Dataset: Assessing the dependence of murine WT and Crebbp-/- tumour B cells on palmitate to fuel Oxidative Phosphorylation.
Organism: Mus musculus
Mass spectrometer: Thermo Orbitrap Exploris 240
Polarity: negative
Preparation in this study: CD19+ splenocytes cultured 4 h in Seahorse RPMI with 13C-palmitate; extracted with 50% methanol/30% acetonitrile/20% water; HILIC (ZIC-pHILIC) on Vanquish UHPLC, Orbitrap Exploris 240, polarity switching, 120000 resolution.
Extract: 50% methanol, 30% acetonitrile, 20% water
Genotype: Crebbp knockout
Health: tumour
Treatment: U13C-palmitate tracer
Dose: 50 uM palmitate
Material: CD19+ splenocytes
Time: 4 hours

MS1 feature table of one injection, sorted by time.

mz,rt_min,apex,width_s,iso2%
243.087,6.31,1.1e5,68,-
188.093,6.31,1.1e5,14,-
133.051,6.31,8.6e4,35,-
311.114,6.31,8.5e4,23,-
228.009,6.31,7.6e4,16,-
293.176,6.31,7.4e4,20,-
519.097,6.31,7.4e4,15,-
233.924,6.31,7.0e4,15,-
174.827,6.31,6.8e4,11,-
216.088,6.31,6.5e4,12,-
303.086,6.31,5.8e4,13,-
190.036,6.31,5.2e4,15,-
347.138,6.31,5.0e4,14,-
417.180,6.32,7.8e5,13,-
209.934,6.32,5.1e5,13,43
515.104,6.32,3.7e5,15,75
363.971,6.32,1.8e5,15,-
212.928,6.32,1.4e5,12,-
726.192,6.32,1.1e5,14,66
328.169,6.32,1.1e5,11,-
171.832,6.32,1.1e5,12,-
273.101,6.32,9.1e4,11,-
364.889,6.32,8.5e4,11,-
669.236,6.32,5.9e4,15,-
189.077,6.32,5.6e4,43,-
293.997,6.32,5.2e4,16,-
290.906,6.32,5.1e4,10,-
329.153,6.32,4.4e4,12,-
186.077,6.32,4.2e4,31,-
330.166,6.32,3.9e4,8,-
296.114,6.32,3.7e4,15,-
288.909,6.34,5.6e5,12,-
459.142,6.34,2.8e5,18,-
130.957,6.34,2.1e5,10,-
287.912,6.34,2.1e5,9,-
573.062,6.34,1.2e5,14,-
458.149,6.34,1.1e5,17,-
670.229,6.34,9.6e4,13,-
289.909,6.34,8.5e4,13,-
420.180,6.34,6.0e4,12,-
577.056,6.34,5.9e4,14,-
531.078,6.34,3.7e4,9,-
232.925,6.35,4.6e5,11,-
245.043,6.35,1.5e5,12,41
575.059,6.35,1.3e5,15,-
308.010,6.35,9.4e4,15,-
204.051,6.35,6.8e4,16,-
319.990,6.35,6.4e4,16,-
421.930,6.35,5.8e4,13,-
419.933,6.35,5.0e4,14,-
633.018,6.35,4.7e4,12,-
195.051,6.35,3.9e4,40,-
224.028,6.35,3.8e4,10,-
183.103,6.35,3.7e4,13,-
379.945,6.35,3.6e4,8,-
260.918,6.35,3.6e4,9,-
329.923,6.37,4.7e5,14,-
311.912,6.37,4.2e5,14,-
336.898,6.37,2.5e5,14,15
361.974,6.37,1.8e5,14,-
275.935,6.37,1.3e5,11,-
106.041,6.37,1.1e5,18,-
257.925,6.37,9.3e4,12,-
132.954,6.37,7.7e4,10,-
334.913,6.37,7.7e4,14,-
335.902,6.37,7.7e4,12,-
316.981,6.37,6.0e4,6,-
216.036,6.37,4.9e4,8,-
246.064,6.37,4.8e4,17,-
234.921,6.37,4.4e4,9,-
304.016,6.38,6.0e5,16,70
276.932,6.38,4.3e5,15,-
74.025,6.38,1.3e5,8,-
390.886,6.38,1.1e5,13,52
365.968,6.38,7.6e4,13,-
248.061,6.38,7.4e4,29,-
451.110,6.38,5.1e4,7,-
402.081,6.38,4.9e4,6,-
179.056,6.38,4.9e4,72,-
460.145,6.38,4.7e4,20,-
174.077,6.38,4.2e4,11,-
334.992,6.38,4.1e4,6,-
396.865,6.38,4.0e4,10,-
152.872,6.38,4.0e4,22,-
423.927,6.38,3.7e4,11,-
258.921,6.40,3.1e5,15,-
239.004,6.40,2.0e5,8,-
366.104,6.40,1.9e5,8,27
174.947,6.40,1.5e5,11,-
449.113,6.40,1.4e5,9,-
158.040,6.40,1.1e5,9,-
207.072,6.40,9.1e4,9,-
434.892,6.40,6.7e4,13,-
259.921,6.40,6.3e4,15,-
380.905,6.40,6.2e4,11,-
440.872,6.40,6.0e4,14,-
306.077,6.40,5.4e4,19,-
302.018,6.40,5.3e4,6,-
233.935,6.40,5.3e4,22,-
238.007,6.40,4.0e4,6,-
357.954,6.40,3.8e4,13,-
439.876,6.40,3.8e4,5,-
110.899,6.40,3.7e4,22,-
215.033,6.42,5.1e5,12,-
156.043,6.42,3.3e5,8,-
217.030,6.42,1.8e5,11,-
132.946,6.42,1.7e5,17,-
224.040,6.42,1.5e5,8,-
406.902,6.42,1.2e5,12,-
250.050,6.42,1.2e5,30,-
118.051,6.42,1.0e5,12,-
197.068,6.42,9.9e4,27,-
253.942,6.42,6.8e4,22,-
246.066,6.42,6.0e4,25,-
321.987,6.42,5.4e4,15,-
355.957,6.42,4.5e4,9,-
379.909,6.42,4.3e4,9,-
133.077,6.42,3.8e4,6,-
178.054,6.43,8.1e4,25,-
216.043,6.43,7.7e4,10,-
356.915,6.43,7.0e4,13,-
236.928,6.43,6.5e4,25,-
134.943,6.43,6.3e4,23,-
278.928,6.43,4.5e4,15,-
205.075,6.45,1.8e5,14,-
181.070,6.45,7.3e4,11,-
346.056,6.45,6.2e4,30,-
465.121,6.45,5.0e4,14,-
354.061,6.45,3.9e4,16,-
162.839,6.46,6.2e5,5,-
254.939,6.46,1.6e5,24,-
162.842,6.46,1.2e5,4,-
164.840,6.46,1.0e5,3,-
78.959,6.46,9.3e4,26,-
198.061,6.46,8.8e4,18,-
247.057,6.46,6.5e4,28,-
108.902,6.46,5.0e4,18,-
138.033,6.46,3.6e4,10,-
407.162,6.48,8.1e4,8,-
254.033,6.48,5.2e4,6,-
222.098,6.48,5.2e4,12,-
467.118,6.48,3.6e4,8,-
232.051,6.49,7.5e4,9,-
445.136,6.49,6.4e4,10,-
443.139,6.49,6.3e4,11,-
618.250,6.49,4.5e4,18,-
111.020,6.51,3.1e5,7,-
784.150,6.51,1.7e5,10,-
290.062,6.51,1.1e5,8,-
391.026,6.51,7.6e4,7,-
291.066,6.51,4.7e4,6,-
146.082,6.52,2.9e5,10,-
243.062,6.52,9.2e4,6,-
216.965,6.52,4.6e4,20,-
234.048,6.52,4.2e4,7,-
74.025,6.54,1.4e5,6,-
144.870,6.54,5.1e4,20,-
230.072,6.55,6.4e4,13,-
165.021,6.57,6.0e4,18,-
165.837,6.57,5.3e4,20,-
328.484,6.58,6.9e4,10,-
232.069,6.58,5.9e4,12,-
286.880,6.58,5.1e4,13,-
348.888,6.58,4.1e4,19,-
246.982,6.58,4.0e4,6,-
331.480,6.58,3.8e4,9,-
252.942,6.60,3.4e5,24,-
89.970,6.60,1.2e5,15,-
197.958,6.60,1.1e5,23,-
694.667,6.60,1.1e5,8,-
346.891,6.60,9.0e4,21,-
694.001,6.60,8.1e4,11,-
785.003,6.60,6.5e4,10,-
356.983,6.60,6.4e4,11,-
804.002,6.60,5.5e4,6,-
498.324,6.60,4.8e4,7,-
517.990,6.60,4.6e4,11,-
676.999,6.60,4.4e4,9,-
142.973,6.62,3.3e5,17,-
195.976,6.62,2.9e5,16,-
193.979,6.62,2.0e5,16,-
90.019,6.62,1.5e5,30,-
838.007,6.62,1.2e5,10,-
72.993,6.62,9.5e4,28,-
329.483,6.62,9.1e4,6,-
301.983,6.62,6.5e4,10,-
515.992,6.62,6.4e4,9,-
125.946,6.62,6.2e4,15,-
697.330,6.62,6.0e4,9,-
462.989,6.62,5.6e4,12,-
802.005,6.62,5.2e4,8,-
641.664,6.62,5.1e4,12,-
839.338,6.62,5.0e4,8,-
289.070,6.62,4.8e4,12,-
498.990,6.62,4.8e4,10,-
250.976,6.62,4.7e4,10,-
697.996,6.62,4.6e4,10,-
409.986,6.62,4.5e4,12,-
660.662,6.62,4.5e4,6,-
801.339,6.62,4.3e4,9,-
